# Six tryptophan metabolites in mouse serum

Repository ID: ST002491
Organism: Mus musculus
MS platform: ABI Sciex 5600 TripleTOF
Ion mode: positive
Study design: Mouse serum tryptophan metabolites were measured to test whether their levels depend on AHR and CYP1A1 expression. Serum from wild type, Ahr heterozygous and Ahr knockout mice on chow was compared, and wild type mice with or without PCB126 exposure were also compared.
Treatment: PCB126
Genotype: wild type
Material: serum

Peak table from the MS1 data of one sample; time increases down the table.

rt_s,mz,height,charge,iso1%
1105,545.4018,4.5e2,-,-
1107,379.2810,1.6e3,-,-
1107,381.2045,1.1e3,-,-
1107,331.6894,3.2e2,-,-
1110,413.3236,1.3e3,-,-
1110,369.2987,1.1e3,-,-
1110,323.2576,1.1e3,-,-
1110,391.3426,5.9e2,-,-
1110,364.3426,4.0e2,-,-
1110,325.2359,3.3e2,-,-
1112,408.3692,1.4e3,-,-
1112,435.3669,5.4e2,-,-
1112,690.4701,5.0e2,-,-
1112,271.1181,4.2e2,-,-
1114,816.5382,1.5e3,-,-
1114,678.4701,7.9e2,-,-
1117,310.2281,3.8e2,-,-
1119,304.6659,2.1e3,2,62
1119,325.1788,1.8e3,-,-
1119,674.3109,1.2e3,-,-
1119,570.3904,1.1e3,-,-
1119,591.3662,1.1e3,-,-
1119,642.3735,1.0e3,-,-
1119,654.3277,1.0e3,1,68
1119,636.3544,1.0e3,-,-
1119,308.2046,9.7e2,-,-
1119,326.1769,9.0e2,-,-
1119,586.4166,7.2e2,-,-
1119,647.3245,6.1e2,-,-
1119,498.3632,5.9e2,-,-
1119,297.2801,5.9e2,-,-
1119,672.4552,5.8e2,-,-
1119,611.3619,5.4e2,-,-
1119,523.3494,5.3e2,-,-
1119,556.4060,5.1e2,-,-
1119,556.3695,5.0e2,-,-
1119,482.3314,4.7e2,-,-
1119,554.3643,4.7e2,-,-
1119,332.2130,4.6e2,-,-
1119,757.5280,4.6e2,-,-
1119,645.3022,4.3e2,-,-
1119,620.3788,4.1e2,-,-
1119,451.2912,4.0e2,-,-
1119,241.1411,2.8e2,-,-
1121,713.4679,1.5e3,-,-
1121,655.4269,1.3e3,-,-
1121,337.2242,1.3e3,-,-
1121,108.0806,1.0e3,-,-
1121,584.4021,9.1e2,1,49
1121,657.4794,8.9e2,-,-
1121,335.2976,8.0e2,-,-
1121,319.1619,7.5e2,-,-
1121,414.3261,7.2e2,-,-
1121,498.3286,7.1e2,-,-
1121,605.3848,6.9e2,-,-
1121,481.3383,6.3e2,-,-
1121,297.2778,5.7e2,-,-
1121,399.3488,5.4e2,-,-
1121,539.3786,5.3e2,-,-
1121,243.8848,5.3e2,-,-
1121,98.0001,4.7e2,-,-
1121,471.3357,4.6e2,-,-
1121,284.2947,4.5e2,-,-
1121,360.2083,4.3e2,-,-
1121,283.1771,4.2e2,-,-
1121,116.0707,4.2e2,-,-
1121,336.1308,4.0e2,-,-
1121,395.2217,3.8e2,-,-
1121,367.3766,3.5e2,-,-
1121,261.1318,3.3e2,-,-
1121,194.1177,2.7e2,-,-
1124,453.3983,9.7e2,-,-
1124,410.2782,8.7e2,-,-
1124,481.2974,7.5e2,-,-
1124,639.4324,7.3e2,-,-
1124,368.2668,7.3e2,-,-
1124,700.4914,7.0e2,-,-
1124,561.3664,6.6e2,-,-
1124,741.5025,5.8e2,-,-
1124,173.0787,5.2e2,-,-
1124,383.3306,4.5e2,-,-
1124,409.3717,4.3e2,-,-
1124,69.9934,4.0e2,-,-
1124,130.1592,4.0e2,-,-
1124,519.3240,4.0e2,-,-
1124,304.1752,3.9e2,-,-
1124,344.2289,3.7e2,-,-
1124,397.2651,3.2e2,-,-
1124,183.9637,2.4e2,-,-
1126,217.1053,6.7e2,-,-
1126,384.2963,6.1e2,-,-
1126,670.4455,5.5e2,-,-
1126,272.1550,3.8e2,-,-
1126,231.1603,3.8e2,-,-
1126,579.4138,3.3e2,-,-
1126,101.0599,2.5e2,-,-
1129,385.2225,5.0e2,-,-
1129,684.4625,4.9e2,-,-
1129,429.2482,4.2e2,-,-
1129,568.3758,3.0e2,-,-
